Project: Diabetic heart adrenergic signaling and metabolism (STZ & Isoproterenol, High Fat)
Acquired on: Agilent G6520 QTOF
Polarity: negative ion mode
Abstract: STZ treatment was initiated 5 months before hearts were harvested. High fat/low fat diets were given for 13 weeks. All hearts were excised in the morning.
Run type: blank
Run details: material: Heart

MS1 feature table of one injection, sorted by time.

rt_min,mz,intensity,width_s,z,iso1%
3.79,351.309,2.6e3,19,1,32
3.79,278.904,2.2e3,6,-,-
3.79,661.373,1.6e3,10,-,-
3.81,345.228,6.2e3,11,1,26
3.81,765.501,3.5e3,41,-,-
3.81,766.481,2.8e3,25,-,-
3.81,338.294,2.2e3,13,-,-
3.82,378.086,4.2e3,10,-,-
3.82,363.310,2.9e3,15,1,34
3.82,269.136,2.2e3,29,-,-
3.82,368.265,2.0e3,9,-,-
3.82,333.198,1.8e3,7,-,-
3.82,318.993,1.7e3,19,-,-
3.84,247.158,4.6e3,10,-,-
3.84,788.511,3.8e3,23,1,54
3.84,453.348,1.9e3,14,-,-
3.84,843.510,1.8e3,11,-,-
3.84,429.354,1.7e3,12,-,-
3.86,473.329,4.5e3,10,1,34
3.86,415.306,2.8e3,10,-,-
3.86,850.527,2.5e3,33,-,-
3.86,555.136,1.8e3,23,-,-
3.87,1148.167,2.9e3,9,1,43
3.87,323.177,2.1e3,6,-,-
3.87,531.274,1.9e3,10,-,-
3.89,864.544,5.7e3,31,1,53
3.89,411.169,5.1e3,9,1,24
3.89,108.016,4.2e3,8,-,-
3.89,342.250,3.2e3,10,-,-
3.89,327.225,2.5e3,7,-,-
3.89,427.205,2.5e3,8,1,37
3.91,143.027,3.4e3,79,-,-
3.91,554.317,3.3e3,35,-,-
3.91,193.080,2.9e3,9,-,-
3.91,511.284,2.7e3,12,1,32
3.92,160.947,1.7e3,7,-,-
3.92,174.019,1.6e3,8,-,-
3.92,833.621,1.6e3,19,-,-
3.96,229.134,4.1e3,9,-,-
3.96,95.008,2.5e3,87,-,-
